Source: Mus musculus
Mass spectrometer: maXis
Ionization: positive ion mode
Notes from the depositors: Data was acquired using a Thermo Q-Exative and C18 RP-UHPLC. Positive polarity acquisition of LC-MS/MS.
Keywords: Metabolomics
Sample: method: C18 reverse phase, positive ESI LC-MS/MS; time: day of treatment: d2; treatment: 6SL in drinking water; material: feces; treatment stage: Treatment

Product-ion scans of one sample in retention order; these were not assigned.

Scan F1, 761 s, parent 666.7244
very strong (> 50 %) | 666.723
strong (15–50 %) | 664.485 663.717 663.215 627.951 627.448 611.934 569.907 510.352 498.875 468.364 437.163 434.971 422.287 373.733 367.243 335.236 322.228 297.160 214.167 99.084 90.981

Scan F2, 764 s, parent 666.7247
very strong (> 50 %) | 666.723
strong (15–50 %) | 584.419 525.371 158.970
medium (4–15 %) | 665.037 649.454 625.528 612.928 583.412 581.066 555.398 533.380 513.348 388.272 381.265 351.901 345.228 319.867 226.958 187.121 182.070 157.002

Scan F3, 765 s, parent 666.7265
very strong (> 50 %) | 666.724
medium (4–15 %) | 665.133 663.205 661.475 652.035 607.487 591.918 584.414 571.712 503.843 503.357 496.863 484.291 447.301 438.810 431.235 409.285 406.272 347.237 189.024 158.972 117.102

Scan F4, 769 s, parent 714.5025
very strong (> 50 %) | 714.504
strong (15–50 %) | 711.455 373.247
medium (4–15 %) | 712.467 711.515 710.758 678.471 677.695 677.472 662.462 644.125 583.924 583.417 555.875 498.990 454.316 441.225 389.275 366.253 359.241 345.228 208.138

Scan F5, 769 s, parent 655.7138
very strong (> 50 %) | 655.720
strong (15–50 %) | 627.448 615.711 533.357 504.883 496.848 495.347 435.971 395.169 377.253 374.248 373.245 371.246 355.001 331.157 291.227 287.180 244.174 229.057 213.022 172.111 99.086

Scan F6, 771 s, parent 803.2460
very strong (> 50 %) | 803.248
strong (15–50 %) | 554.382
medium (4–15 %) | 784.659 783.916 783.573 778.639 690.488 612.933 519.336 496.855 496.353 495.513 438.796 409.790 389.269 186.124 175.078 163.017 159.136 157.129 157.107 65.927

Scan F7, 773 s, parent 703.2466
very strong (> 50 %) | 703.246
strong (15–50 %) | 699.989 692.194 689.476 679.506 671.477 669.690 667.227 641.931 626.486 569.398 547.363 540.358 539.378 523.363 426.939 396.260 381.749 316.229 257.124 158.969 87.046

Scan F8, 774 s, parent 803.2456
very strong (> 50 %) | 803.248
medium (4–15 %) | 799.290 783.875 761.802 751.271 725.001 713.979 661.980 554.383 553.384 545.395 496.333 467.327 390.260 389.260 380.259 350.228 313.210 290.918 215.152 186.127 175.136

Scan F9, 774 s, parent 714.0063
very strong (> 50 %) | 714.007
strong (15–50 %) | 712.450 711.462 704.634 655.796 641.454 605.924 599.296 557.028 539.383 511.349 497.344 479.328 459.303 431.300 409.781 396.779 359.029 257.934 195.788 166.098 90.981

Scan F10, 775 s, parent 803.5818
very strong (> 50 %) | 803.581
medium (4–15 %) | 802.069 801.353 797.699 738.534 737.530 725.488 679.470 612.921 583.916 583.421 553.903 487.848 440.886 438.804 438.206 409.276 400.275 381.765 380.755 207.150 158.971

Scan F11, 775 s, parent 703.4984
very strong (> 50 %) | 703.495
strong (15–50 %) | 695.854 643.473 605.419 590.394 569.891 546.382 518.924 497.184 493.697 455.689 446.310 429.955 425.781 395.939 380.259 298.978 255.073 206.124 186.135 151.090 90.980

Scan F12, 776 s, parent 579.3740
very strong (> 50 %) | 579.372
strong (15–50 %) | 373.245 327.237 299.205
medium (4–15 %) | 576.330 499.172 493.263 454.349 443.178 427.247 394.240 373.284 344.256 317.042 283.275 245.087 244.096 204.970 180.985 174.947 146.914 90.983

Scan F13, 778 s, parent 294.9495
very strong (> 50 %) | 117.964 115.969
strong (15–50 %) | 133.980 119.958 116.975
medium (4–15 %) | 262.072 254.295 229.977 228.242 220.084 211.954 211.123 158.973 149.103 140.994 138.054 137.975 137.087 126.971 118.966 91.057 82.954

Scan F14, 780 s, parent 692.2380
very strong (> 50 %) | 692.243
strong (15–50 %) | 184.987 89.067
medium (4–15 %) | 689.700 659.874 655.953 626.939 525.368 497.333 475.319 459.820 430.665 401.939 388.255 387.265 372.929 363.230 295.120 287.166 255.068 193.021 191.899

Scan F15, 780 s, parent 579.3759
very strong (> 50 %) | 579.371
strong (15–50 %) | 327.235
medium (4–15 %) | 577.458 561.376 445.389 445.229 445.099 421.257 411.227 373.253 328.236 312.946 309.131 278.192 261.076 243.100 221.032 220.031 217.098 187.175 177.020 158.970

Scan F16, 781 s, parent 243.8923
very strong (> 50 %) | 242.292 142.166
strong (15–50 %) | 186.229 143.167
medium (4–15 %) | 230.895 227.120 226.144 210.892 203.886 187.228 185.975 184.213 175.104 160.093 158.968 148.092 124.091 120.947 114.958 107.061 105.075 100.114

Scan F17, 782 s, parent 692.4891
very strong (> 50 %) | 692.489
strong (15–50 %) | 690.525 656.956 655.963 655.733 627.433 495.314 467.319 438.305 416.966 409.787 397.261 393.194 391.922
medium (4–15 %) | 644.945 591.940 582.402 365.241 255.067 206.141 193.013 143.110

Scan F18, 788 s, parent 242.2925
very strong (> 50 %) | 242.292
strong (15–50 %) | 186.226 184.221 142.163 100.116
medium (4–15 %) | 240.145 228.899 210.888 187.229 185.213 160.116 143.164 133.992 131.167 130.981 129.149 118.973 116.972 102.895 99.861 86.097 52.061

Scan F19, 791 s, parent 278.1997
very strong (> 50 %) | 191.090
strong (15–50 %) | 278.202 233.142 219.121 218.116 207.115 205.111 204.100 203.092 193.105 192.100 178.083 155.088 129.076 117.076 115.057 105.073
medium (4–15 %) | 190.086 179.094 149.064 106.073 91.057

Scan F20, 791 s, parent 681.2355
very strong (> 50 %) | 681.230
strong (15–50 %) | 679.442 678.861 677.712 653.205 642.466 561.398 534.370 525.861 512.710 496.841 496.336 494.336 467.342 445.806 416.958 416.199 395.772 332.898 177.027 175.136 172.118

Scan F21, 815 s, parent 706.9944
very strong (> 50 %) | 706.993 678.271 671.470 670.967 643.436 632.430 548.851 547.976 522.689 511.663 473.981 460.292 454.285 427.165 408.759 366.755 351.226 329.246 205.047 196.025 177.015 151.091

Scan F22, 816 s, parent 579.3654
very strong (> 50 %) | 579.369
strong (15–50 %) | 429.176
medium (4–15 %) | 536.293 515.081 444.236 411.190 397.266 365.203 359.116 328.229 327.237 325.230 323.051 255.062 235.145 226.017 214.092 207.002 199.099 166.165 159.007 155.036

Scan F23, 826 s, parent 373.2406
very strong (> 50 %) | 327.234
strong (15–50 %) | 371.235 371.208 328.234 255.064 90.984
medium (4–15 %) | 371.284 340.841 331.203 327.037 325.219 311.189 282.315 266.185 261.056 242.201 241.092 236.136 220.143 196.030 195.101 160.084

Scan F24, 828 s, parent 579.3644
very strong (> 50 %) | 579.366
strong (15–50 %) | 327.238
medium (4–15 %) | 455.161 421.072 373.234 327.087 325.271 299.206 298.751 273.059 253.050 252.891 252.042 241.030 240.062 206.998 205.038 204.970 181.095 178.961 158.967 90.976

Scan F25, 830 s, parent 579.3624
very strong (> 50 %) | 579.359
medium (4–15 %) | 576.951 537.257 509.292 439.090 399.251 374.179 373.130 327.231 319.224 295.156 292.162 265.027 261.785 255.063 248.165 200.798 166.049 159.004 158.961 133.983 107.972

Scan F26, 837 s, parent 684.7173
very strong (> 50 %) | 684.716
medium (4–15 %) | 677.795 662.736 639.791 637.450 589.921 563.385 548.531 525.334 499.333 498.658 490.334 489.828 481.312 383.237 366.244 345.202 322.942 297.053 283.085 244.085 191.992
